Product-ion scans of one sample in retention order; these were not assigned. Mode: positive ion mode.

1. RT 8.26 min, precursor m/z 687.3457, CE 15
strong (>30%): 687.3553 687.3417
medium (5-30%): 684.4521 680.5322 677.2763 672.3231 662.7419 657.4917 652.7439 646.2816 645.6428 635.2676 564.7836 409.2215 334.0395 255.1469 208.0981 197.1277 189.0888 174.0593 159.0906 146.0604 136.0741 132.0804 129.1060 129.1021 115.0845 110.0702

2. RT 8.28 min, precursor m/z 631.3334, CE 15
strong (>30%): 631.3353 627.6331 619.2657 619.2510 611.8250 611.7574 610.2902 608.9501 608.8142 597.3026 595.8578 581.6348 490.7694 429.7117 388.1436 350.3002 252.1341 240.1021 167.1189 159.0784 155.0840 141.1032 136.0712 129.1039 129.0992 110.0721
medium (5-30%): 590.2936 308.1075

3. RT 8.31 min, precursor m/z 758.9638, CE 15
strong (>30%): 757.3527 756.4799 751.3454 748.3283 747.0410 731.6824 723.7878 723.2900 718.6111 707.1158 703.3027 700.3398 688.9506 654.7940 616.2993 608.6642 591.0072 581.2968 486.2156 482.6828 379.2478 328.1415 316.1146 288.1196 271.0834 141.1017 138.0593 129.1022

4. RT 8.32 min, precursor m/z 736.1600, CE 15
strong (>30%): 732.5583 731.9150 730.7443 729.3431 728.5524 728.3667 727.7151 727.5021 727.0543 719.3964 718.2945 715.0539 711.8428 704.2587 703.8695 699.6352 684.2892 683.3879 660.6674 660.5390 655.2710 600.3148 582.6382 201.0855 187.1081 141.0993 136.0752 129.1021

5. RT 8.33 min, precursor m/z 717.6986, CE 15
strong (>30%): 717.6965 715.6782 698.3295 694.0881 692.3210 683.8398 676.4666 654.8000 647.6149 630.2927 623.2824 584.3734 141.1013 129.1025
medium (5-30%): 706.2239 698.7290 685.6713 679.3394 671.7701 651.2977 645.5858 644.3273 633.9012 596.9476 323.1722 209.0897 153.0665 136.0763

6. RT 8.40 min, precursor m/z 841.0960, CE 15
strong (>30%): 841.0986 836.1929 835.9082 835.8504 832.7435 829.3529 826.4302 815.4203 812.9821 795.9194 786.1590 785.7206 779.4049 774.8698 769.7114 764.3419 709.3791 708.3889 675.0074 632.7433 593.6125 579.2701 488.7461 464.7325 268.1624 169.1343 169.0942 136.0760

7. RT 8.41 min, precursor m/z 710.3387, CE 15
strong (>30%): 699.3138 695.9329 689.3382 688.3177 687.3558 686.9471 680.0364 679.7226 679.6032 661.1445 659.4377 651.9948 651.7842 648.9283 646.6828 644.6323 643.2900 627.7205 626.1051 579.7665 568.6931 566.1320 551.7960 551.6188 226.1217 129.1045 114.0546 110.0730

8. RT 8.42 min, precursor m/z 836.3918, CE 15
strong (>30%): 836.4011 833.0580 832.6798 832.4294 832.0654 831.7609 828.8171 817.9065 817.3938 814.1277 809.2288 808.8051 803.3936 801.3415 800.0692 791.5392 778.7316 778.7146 778.3932 778.0496 752.3521 749.3570 734.0120 728.3553 710.6466 637.5648 129.1018 110.0719

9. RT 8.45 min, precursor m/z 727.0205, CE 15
strong (>30%): 724.1818 722.9003 722.3514 721.0107 717.3707 712.5659 712.5001 711.8628 710.7067 708.8550 706.8717 691.7183 683.8289 662.7814 621.3446 543.2041 463.2387 434.2363 415.1515 344.1075 261.1242 247.2515 231.0560 229.0834 203.1019 155.0829 129.1010 120.0818

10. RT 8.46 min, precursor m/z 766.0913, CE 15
strong (>30%): 766.1022 766.0903 129.1023
medium (5-30%): 762.0463 757.1033 754.1432 754.0911 744.2120 738.9105 738.4112 733.8642 733.1377 726.3555 722.3539 694.7937 689.3222 685.9062 683.3257 657.8130 597.6204 573.9466 482.2086 355.1643 226.1156 198.1244 195.1152 167.1184 101.0729

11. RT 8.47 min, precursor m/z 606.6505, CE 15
strong (>30%): 606.6445 602.9823 450.0179 443.2315 435.5003 322.1857 311.1668 183.1127 171.1181 166.0640 153.1035 136.0794 129.1019 120.0821
medium (5-30%): 587.2557 571.2996 569.2496 542.2789 494.2475 458.2074 419.9244 348.1539 284.1306 254.1671 251.1490 250.1174 219.0937 157.1363

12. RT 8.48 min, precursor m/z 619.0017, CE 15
strong (>30%): 609.8476 605.2076 604.3243 603.3158 597.9138 589.6856 585.3033 578.8068 557.6874 533.3027 532.8052 531.2892 478.5169 457.2289 427.6598 421.7188 325.3131 299.1669 280.1315 221.0935 211.1550 181.0605 169.1026 157.1359 136.0754 125.0733 110.0725 110.0690

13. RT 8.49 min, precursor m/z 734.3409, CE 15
strong (>30%): 734.3495 731.6580 730.3461 728.9335 728.0806 723.6523 711.3240 710.5278 707.7164 706.1044 702.5494 691.8339 690.8793 689.3519 684.8666 647.2975 609.2950 589.6244 559.2286 545.3301 471.8925 308.1695 235.1143 227.1026 136.0757 129.1034 126.0550 120.0803

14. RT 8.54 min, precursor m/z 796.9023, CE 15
strong (>30%): 796.9055
medium (5-30%): 791.3610 787.3493 785.3387 784.6611 784.2449 782.6406 768.9937 754.7350 754.2654 753.3707 751.3538 728.2419 717.3468 713.1728 694.5435 682.1409 529.7872 506.2835 320.1198 266.1515 226.1178 195.1109 167.0834 141.1010 136.0739 129.1030 115.0860

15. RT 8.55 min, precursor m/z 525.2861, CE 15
strong (>30%): 525.2860
weak (<5%): 306.6693 265.0633 211.9120 196.0856 183.1514 181.0968 129.1016 110.0717

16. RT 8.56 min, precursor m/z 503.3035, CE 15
strong (>30%): 485.2515 485.2018 452.3377 442.7086 404.2344 403.2131 400.0793 397.2179 368.7812 361.6706 357.7364 357.1640 343.1304 340.1362 339.7735 316.6579 237.1178 236.1084 213.9914 211.1233 182.0746 178.1327 139.0882 136.0782 130.0507 129.1022 113.0699 110.0694

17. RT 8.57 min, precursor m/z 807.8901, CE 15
strong (>30%): 807.8969 804.0554 794.1771 786.1768 783.6854 750.8322 734.3449 709.5461 461.0824 129.1010
medium (5-30%): 805.3732 799.8947 797.3481 794.3934 775.8215 764.6819 739.9168 739.5162 738.3715 729.0947 695.3011 664.3237 654.8455 462.0834 250.0917 183.1465 127.0881 120.0802

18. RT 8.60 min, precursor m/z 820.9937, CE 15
strong (>30%): 819.3986 819.3564 818.0187 815.9178 813.1310 807.2300 800.9252 800.2485 797.8974 789.3902 780.3892 779.1129 765.0596 759.0750 758.3766 755.5884 752.3756 747.2164 723.4349 637.0088 626.9924 398.1987 256.1329 197.1582 185.0897 136.0742 129.1021 110.0717

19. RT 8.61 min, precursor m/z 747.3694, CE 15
strong (>30%): 747.3646 739.8503 730.8430 528.2419 341.1750 136.0764 129.1009
medium (5-30%): 739.9405 733.0740 727.4888 724.8466 718.3478 712.1724 707.5309 705.1075 686.5490 672.3422 667.2751 658.8365 641.3065 633.9823 597.2894 244.1328 243.0999 157.1091 155.0840 126.0552 120.0827

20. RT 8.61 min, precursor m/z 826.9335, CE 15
strong (>30%): 826.9402 825.4184 825.3990 824.3885 823.6067 816.3822 805.0252 803.0167 802.5546 802.3829 802.1321 796.3731 796.3588 788.2587 787.2094 784.0872 781.8472 775.5643 752.0709 742.5765 737.3058 682.3217 129.1020

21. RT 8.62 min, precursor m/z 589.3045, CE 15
strong (>30%): 586.7988 582.7908 577.2830 569.4885 532.8010 528.9984 430.1214 222.1238 213.1027 202.1225 157.0952 153.1012 152.0837 129.1022 120.0799 110.0697
medium (5-30%): 589.3088 562.5909 522.8943 513.1936 512.7498 449.2345 401.1963 185.0896 169.1386 162.0656 141.1005 116.0737

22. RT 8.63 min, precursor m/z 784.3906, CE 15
strong (>30%): 784.3886 778.7889 777.6671 772.3356 771.6214 769.7278 769.4167 761.3593 743.9028 733.0108 704.0189 696.8032 671.3397 671.0216 670.3348 665.3602 663.8332 632.2171 630.6058 439.1056 439.0956 348.0696 307.0486 183.0731 155.0827 136.0638 136.0594 129.1017

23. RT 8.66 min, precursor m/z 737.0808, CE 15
strong (>30%): 737.0853 737.0714 733.0472 695.3984 648.7767 129.1046 110.0712
medium (5-30%): 734.3450 733.8527 729.3575 727.3737 708.2956 696.5131 695.8919 686.0223 670.9648 661.2802 652.7648 596.3286 580.9395 377.2076 269.1259 231.1235 195.1140 192.1194 162.8274 155.0786 136.0768

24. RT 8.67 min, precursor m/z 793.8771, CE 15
strong (>30%): 792.3490 789.8244 789.6972 788.3849 787.3093 786.2184 783.7161 778.1973 775.3477 767.9633 763.5675 759.3671 758.4484 758.3965 758.3723 758.3344 754.8527 744.1243 740.6423 739.8758 734.9729 697.6340 696.7914 435.6781 313.1880 284.1285 185.0887 129.1040

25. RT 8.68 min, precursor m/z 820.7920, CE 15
strong (>30%): 819.0619 817.4435 817.4116 816.9971 816.4028 814.4033 812.6438 812.1347 811.7717 810.7720 810.5444 806.1348 796.1727 785.0040 783.3895 780.3511 776.6996 770.6515 766.1483 764.7491 754.3149 749.7169 732.2745 713.3287 634.0099 617.0823 603.9283 497.1905

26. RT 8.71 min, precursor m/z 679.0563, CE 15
strong (>30%): 675.9364 675.5796 675.3146 674.3431 673.5344 670.0241 657.7819 656.5110 652.9075 646.3754 632.2933 614.2830 565.3360 538.9233 523.0398 520.4656 443.2285 339.1678 315.1786 226.1203 225.0962 175.0699 166.0952 136.0896 136.0760 129.1026 120.0820 110.0726

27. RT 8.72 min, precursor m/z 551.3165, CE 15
strong (>30%): 539.9148 532.7812 516.2642 504.2902 493.2310 465.1886 447.2602 438.2332 427.1760 424.2317 375.1025 325.1121 315.1738 305.8387 300.1006 260.1666 254.1652 252.1529 209.1328 207.1131 195.1152 181.0964 166.0603 156.1051 148.0779 126.0578 120.0808 110.0729

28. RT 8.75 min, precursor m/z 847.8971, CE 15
strong (>30%): 847.9085 847.8882
medium (5-30%): 840.3905 838.8826 834.9390 725.8582 544.2061 129.1028
weak (<5%): 842.3920 841.2321 839.3876 836.3494 834.1765 827.5898 825.3799 792.3544 785.1512 782.8563 778.7771 758.0912 726.8661 726.3476 718.7634 680.0026 665.4679 662.6390 226.1194 226.1129

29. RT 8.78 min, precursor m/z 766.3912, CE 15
strong (>30%): 766.3891 764.2189 752.7183 752.3928 752.0394 751.7128 740.7791 694.3591
medium (5-30%): 764.3978 757.5772 754.6744 753.2943 752.8615 750.3765 746.3316 734.3413 728.7689 727.5559 719.8629 719.6180 719.2336 716.8284 716.6439 704.0184 493.2115 234.1333 226.1196 110.0714

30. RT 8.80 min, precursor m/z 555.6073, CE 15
strong (>30%): 331.1555 226.1205 129.1021 120.0825 120.0775 110.0721
medium (5-30%): 532.5463 528.9578 502.7709 502.7306 499.2355 485.9223 470.5067 466.1125 426.7845 370.2950 331.1648 327.1686 314.1447 290.1737 278.1464 277.1183 261.1264 235.1068 227.1187 187.0956 183.1129 125.0342

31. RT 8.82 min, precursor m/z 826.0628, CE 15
strong (>30%): 826.0602 817.8889 816.8533 815.5213 805.0737 800.9515 795.0164 790.5323 765.0557 760.3690 760.0426 759.7020 759.3802 759.3489 748.6758 739.3225 737.3651 730.6783 722.6888 718.5593 643.9667 629.9730 579.7752 508.2114 173.1243 169.1332 129.1032 110.0708

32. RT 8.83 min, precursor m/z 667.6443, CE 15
strong (>30%): 659.0741 655.7390 655.1236 652.9417 650.7116 646.9919 641.3038 639.5032 615.2753 607.2039 596.7546 594.2999 587.3073 505.7469 447.2557 377.2204 327.1373 319.1817 253.0114 229.1065 183.1133 169.0954 155.0792 153.1024 136.0753 129.1037 110.0722 102.0544

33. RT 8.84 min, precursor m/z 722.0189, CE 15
strong (>30%): 722.0222 720.3542 718.8640 717.6871 717.6596 715.6767 711.8288 706.9417 706.4291 703.1644 701.3258 692.8599 687.6599 680.8344 677.9574 667.3376 663.2888 654.9377 646.8068 633.0951 628.1295 619.0562 298.1375 244.1289 171.0772 129.1023 122.0728 102.0547

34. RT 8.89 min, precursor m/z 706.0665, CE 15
strong (>30%): 706.0710 704.3232 702.9091 695.3331 691.9692 691.7972 690.6732 687.8956 686.3316 684.7693 677.6988 657.3467 655.7974 642.3804 588.6569 567.3288 487.2443 476.9493 302.1335 286.1374 227.1001 226.1171 212.1042 187.0822 136.0637 129.1045 129.0999 120.0798

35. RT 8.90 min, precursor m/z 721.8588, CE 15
strong (>30%): 720.3553 715.0070 710.8289 709.5482 706.8218 706.3532 701.2789 698.3334 682.3304 681.7245 674.2840 671.6673 666.6603 651.3025 644.8283 631.3461 629.9896 629.2852 626.4074 622.7912 607.5865 592.7768 458.2384 451.3035 192.0734 131.1193 129.1009 100.0472

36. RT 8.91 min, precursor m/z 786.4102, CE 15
strong (>30%): 786.4053 784.5881 778.2567 771.6859 768.0159 766.8446 752.9467 752.3864 747.3442 746.1394 737.6049 735.5850 724.4704 720.7339 714.1422 707.6844 679.5340 659.4887 637.8254 561.2780 556.2845 490.2726 439.1058 439.0953 409.0557 348.0735 136.0607 110.0722

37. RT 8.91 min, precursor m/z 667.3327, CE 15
strong (>30%): 667.3380 664.8326 658.5401 654.8973 654.8608 640.3047 638.3143 637.3704 630.2711 621.9626 616.0275 611.1285 610.5955 603.7792 598.4895 587.3231 568.3093 532.2241 528.5048 456.7776 413.1846 406.2096 235.1179 137.1129 136.0637 129.1014 110.0724 102.0549

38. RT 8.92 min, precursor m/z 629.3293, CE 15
strong (>30%): 624.3029 609.2459 608.5781 588.9704 584.2935 582.9714 581.9900 556.7951 556.2943 549.6226 546.7357 505.7596 504.2407 497.2486 406.9484 357.1952 278.1475 236.1375 234.0855 208.1095 157.0972 138.0638 129.1029 127.0891 120.0822 110.0716 105.0639 102.0539

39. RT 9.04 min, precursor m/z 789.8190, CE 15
strong (>30%): 787.8953 785.9320 784.6178 783.9814 782.3978 781.0659 777.8317 776.3990 771.4024 770.4033 766.3724 762.5909 756.1110 751.7462 744.3538 725.9403 717.2886 714.1014 703.7201 698.8187 694.7433 581.2885 541.8235 321.1562 169.0988 129.1038 120.0809 110.0722

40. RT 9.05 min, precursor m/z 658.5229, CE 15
strong (>30%): 654.2311 653.2955 651.3453 650.9962 648.5693 644.6505 643.6633 643.2610 642.7963 636.8585 631.3122 626.0327 625.8179 621.9461 618.2844 609.3444 605.3471 593.7122 586.0549 549.1899 499.9568 181.0998 167.0800 141.1018 129.1011 129.0661 120.0777 110.0724

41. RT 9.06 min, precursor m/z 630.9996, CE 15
strong (>30%): 629.3368 624.3124 610.9510 602.3412 600.3140 598.3395 582.2773 580.7383 532.5611 531.2677 524.7141 504.2764 488.2079 452.0742 374.2014 345.1447 283.1396 254.1530 221.1075 213.1226 185.0883 183.1171 136.0769 130.0513 129.1037 120.0818 110.0763 110.0701

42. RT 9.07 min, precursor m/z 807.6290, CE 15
strong (>30%): 805.3993 804.2562 797.3666 797.1450 796.8167 793.4034 793.3049 792.3587 791.4121 786.3029 770.3853 764.3047 747.4021 729.6025 728.3678 705.3896 690.1328 671.6560 655.4758 643.8026 641.3320 477.5822 471.5263 461.0819 401.7314 399.1516 207.1247 137.0719

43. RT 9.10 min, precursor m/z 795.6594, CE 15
strong (>30%): 795.6627
medium (5-30%): 794.0684 793.8855 791.4169 791.4036 786.4080 786.1793 785.8109 780.0593 776.8345 776.3889 770.8629 770.3835 765.9308 761.8836 755.4081 755.3282 747.2750 733.3903 733.0193 731.6287 712.3561 681.8613 661.3217 620.2875 599.3997 156.0782 129.1029

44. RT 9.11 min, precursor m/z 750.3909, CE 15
strong (>30%): 750.3999 747.3782 745.1718 743.1566 742.8543 742.3550 742.0071 741.3489 741.3318 740.0107 732.1063 730.3535 724.3514 719.9885 718.3774 706.7857 703.6906 688.0043 662.2918 648.2945 622.3066 568.2870 558.5231 311.1727 290.1071 136.0773 129.1031 126.0506

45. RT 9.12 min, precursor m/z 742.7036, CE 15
strong (>30%): 742.7043 739.3537 739.3344 739.0060 738.1401 732.3550 725.7294 725.3381 724.3479 724.3322 718.8573 715.6986 710.3740 663.3448 655.9460 569.9474 552.3991 147.0760 136.0764 129.1032
medium (5-30%): 735.6148 719.3452 700.3500 698.8246 667.6567 660.2987 330.8948 110.0710

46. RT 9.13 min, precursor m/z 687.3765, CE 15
strong (>30%): 687.3686 682.3258 680.1561 673.3561 670.1792 669.2358 662.1887 654.3571 642.3032 639.0782 631.6615 630.1102 621.6078 569.7869 560.3162 516.6016 507.3728 501.1787 494.2891 462.8561 454.7238 423.2864 422.7375 211.1412 170.0591 129.1034 120.0816 113.0739

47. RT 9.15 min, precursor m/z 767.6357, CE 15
strong (>30%): 765.8582 762.3798 756.7097 751.8469 749.2117 749.1934 747.7859 745.3666 744.9028 739.1423 737.2262 723.8285 719.3890 717.6089 717.5879 717.3649 713.3397 713.0852 706.3428 661.7711 624.5176 231.1117 226.1159 167.0815 156.0765 136.0896 129.1024 110.0755

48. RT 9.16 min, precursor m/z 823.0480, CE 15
strong (>30%): 821.0720 819.2090 818.1437 818.0605 816.8004 815.8770 814.3348 813.9430 812.0850 809.1171 800.4356 795.3969 791.6901 791.4197 788.4130 784.1461 775.2189 769.9877 762.1593 759.5169 749.6665 748.7058 687.4104 633.1036 618.7957 581.0333 502.3419 147.0772

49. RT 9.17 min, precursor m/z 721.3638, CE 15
strong (>30%): 721.3694 715.3513 713.1771 712.8467 708.9535 706.2952 705.1570 696.3386 696.3152 691.3461 678.3460 677.9578 677.1397 674.0499 665.9361 664.3439 636.3081 615.8173 608.2956 607.8447 604.6258 222.1183 185.0921 183.1499 155.0845 136.0743 129.1025 110.0715

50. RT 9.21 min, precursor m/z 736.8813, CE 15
strong (>30%): 736.8878 728.9691 728.6486 725.4055 717.5934 710.3729 703.9808 690.4930 681.7071 663.3328 651.5452 622.5468 591.3203 570.7407 196.0786 167.0817 129.1011 110.0718 102.0568
medium (5-30%): 713.9650 648.2662 606.1603 602.2948 575.5732 564.8159 507.7638 233.1348 136.0756

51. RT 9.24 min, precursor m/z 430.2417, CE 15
strong (>30%): 216.1227 159.0645
medium (5-30%): 430.2422 217.1241 160.0704 123.1181 115.0401 102.0914

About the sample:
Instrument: Waters SYNAPT G2-S
